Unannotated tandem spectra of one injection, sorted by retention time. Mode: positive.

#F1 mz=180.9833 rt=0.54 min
101.002/9999;
103.033/925;
114.987/529;
116.995/583;
140.008/3733;
141.003/1485;
142.965/630;
143.992/700;
144.988/606;
162.973/3593

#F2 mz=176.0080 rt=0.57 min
97.995/7924;
98.993/1362;
107.000/9999;
107.995/834;
116.006/9120;
117.002/1180;
125.011/897;
137.000/5488;
146.007/6210;
147.005/1120

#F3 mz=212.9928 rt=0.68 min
97.995/2724;
106.999/4174;
116.005/5200;
117.003/475;
125.013/471;
137.002/8520;
146.007/9999;
146.978/392;
147.008/792;
176.008/3347

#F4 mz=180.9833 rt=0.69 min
101.003/9999;
119.020/1083;
124.956/888;
133.002/1046;
140.011/2159;
141.005/2145;
142.979/865;
148.005/1121;
149.004/790;
162.969/850

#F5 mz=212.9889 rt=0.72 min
97.994/1777;
106.999/2883;
116.005/3881;
117.009/473;
125.009/668;
137.000/7675;
146.007/9999;
176.008/2988

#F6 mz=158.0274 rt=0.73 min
97.996/6435;
99.992/1286;
106.999/5327;
108.000/1177;
116.005/9999;
117.007/1016;
118.005/830;
125.012/1244;
136.997/5351;
146.006/5844

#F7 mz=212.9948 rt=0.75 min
97.994/2734;
107.000/2907;
116.005/5668;
125.009/1048;
137.000/6337;
146.007/9999;
176.008/2619;
177.012/537

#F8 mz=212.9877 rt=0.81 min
97.995/1590;
106.999/1975;
116.006/1792;
116.994/470;
125.012/826;
137.001/5820;
137.996/635;
146.009/9999;
176.006/2496

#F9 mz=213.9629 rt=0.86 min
97.994/2717;
99.989/947;
106.999/3291;
108.000/675;
116.006/4892;
137.001/9999;
137.997/1601;
146.007/9682;
147.005/1622;
176.007/3120

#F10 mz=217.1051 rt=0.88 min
97.996/1682;
106.998/3889;
107.995/1044;
116.004/5175;
137.001/8432;
137.997/1677;
139.000/1027;
146.008/9999;
147.004/2220;
176.008/4824

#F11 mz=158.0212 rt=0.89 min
97.995/5546;
98.996/1033;
106.999/9999;
107.998/1224;
113.889/734;
116.006/5278;
117.005/612;
137.001/6801;
137.992/941;
146.007/3291

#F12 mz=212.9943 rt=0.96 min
90.984/538;
97.994/2973;
107.000/3337;
116.005/5117;
125.014/1313;
137.001/9760;
146.007/9999;
147.000/520;
176.007/2859;
194.987/586

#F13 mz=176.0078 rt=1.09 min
97.995/6845;
107.000/7099;
107.997/917;
116.005/9999;
117.003/956;
125.011/1090;
137.000/3969;
138.001/929;
146.006/4753;
147.005/1127

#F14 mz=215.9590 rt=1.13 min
97.995/6191;
98.989/1110;
107.001/6972;
108.997/1031;
116.005/7358;
137.001/9999;
138.000/2164;
146.007/8744;
147.006/1212;
176.007/2949

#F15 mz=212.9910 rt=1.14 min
90.978/345;
97.995/1997;
99.985/403;
107.001/2773;
116.004/3230;
119.916/345;
125.009/859;
137.002/8041;
146.008/9999;
176.006/2910

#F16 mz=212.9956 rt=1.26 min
97.995/1198;
106.999/3501;
116.005/3984;
125.012/1049;
137.001/9999;
137.997/478;
146.007/8847;
155.020/515;
176.009/6313;
194.995/801

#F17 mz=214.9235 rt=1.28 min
97.997/3493;
107.000/5078;
108.001/1092;
116.006/5556;
137.001/9984;
137.999/1645;
146.007/9999;
147.006/1893;
176.010/3459;
177.008/2082

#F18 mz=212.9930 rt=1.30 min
97.994/3911;
107.001/3928;
108.996/653;
116.005/3215;
125.014/619;
136.931/427;
137.001/9999;
146.005/6835;
147.999/357;
176.006/2422

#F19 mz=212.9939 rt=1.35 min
97.995/2556;
106.999/3820;
116.004/4699;
125.009/972;
137.000/8515;
137.047/639;
137.997/765;
146.007/9999;
146.994/526;
176.010/3669

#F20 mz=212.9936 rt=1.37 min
97.994/2215;
107.000/2683;
116.006/3198;
119.993/327;
125.011/443;
137.002/7128;
137.995/355;
146.008/9999;
147.004/619;
176.008/2407

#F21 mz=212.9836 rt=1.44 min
53.988/601;
97.996/2269;
106.998/4777;
116.006/5195;
125.011/910;
137.002/9999;
146.007/8842;
147.010/923;
176.008/3730;
179.979/607

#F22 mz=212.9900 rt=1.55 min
97.995/4206;
99.988/1119;
106.999/7114;
116.005/6010;
125.007/686;
137.002/9657;
137.997/1432;
145.971/723;
146.007/9999;
176.008/6406

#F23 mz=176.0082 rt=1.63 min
97.996/5297;
98.988/1114;
106.999/8525;
116.006/9999;
117.004/1178;
125.012/1774;
137.001/8041;
138.000/1175;
146.007/8715;
147.006/2046

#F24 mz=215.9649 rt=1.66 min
97.995/3471;
107.000/5395;
107.998/2717;
116.007/6450;
125.015/1603;
137.002/8671;
137.998/1850;
146.007/9999;
147.006/2391;
176.007/3947

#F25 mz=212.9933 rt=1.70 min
97.992/2412;
107.002/2883;
116.004/2024;
117.005/632;
137.000/6606;
138.005/1720;
146.006/9999;
146.990/860;
155.015/981;
176.010/3159

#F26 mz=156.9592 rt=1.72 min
90.982/740;
97.995/3874;
106.999/3537;
107.988/748;
116.006/9999;
117.999/1204;
125.014/965;
137.001/1691;
146.008/4248;
147.003/628

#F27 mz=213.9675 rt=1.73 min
97.995/4062;
106.999/5981;
116.006/6244;
117.005/1085;
125.013/995;
137.000/7421;
137.998/2734;
146.007/9999;
147.003/1424;
176.010/4499

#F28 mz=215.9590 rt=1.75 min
97.994/2634;
107.000/4150;
116.006/4462;
137.000/9999;
138.002/1064;
140.010/1186;
146.008/8837;
147.007/1534;
176.007/5649;
177.009/1339

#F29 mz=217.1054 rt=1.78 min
97.995/2182;
106.998/3488;
116.005/2644;
117.008/1433;
136.998/9369;
138.000/2339;
138.999/1322;
146.007/9999;
176.007/3630;
217.106/1313

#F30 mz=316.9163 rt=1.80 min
134.981/384;
147.951/304;
162.973/9999;
163.958/331;
163.977/438;
165.060/657;
180.985/4133;
181.984/613;
240.985/6093;
258.998/1131

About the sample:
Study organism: Fungi
MS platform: maXis
Study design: A collection of fungal isolates from varied environments profiled by LC-MS on a maXis instrument for the GNPS platform.
This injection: method: maXis
Project: Fungi Collection
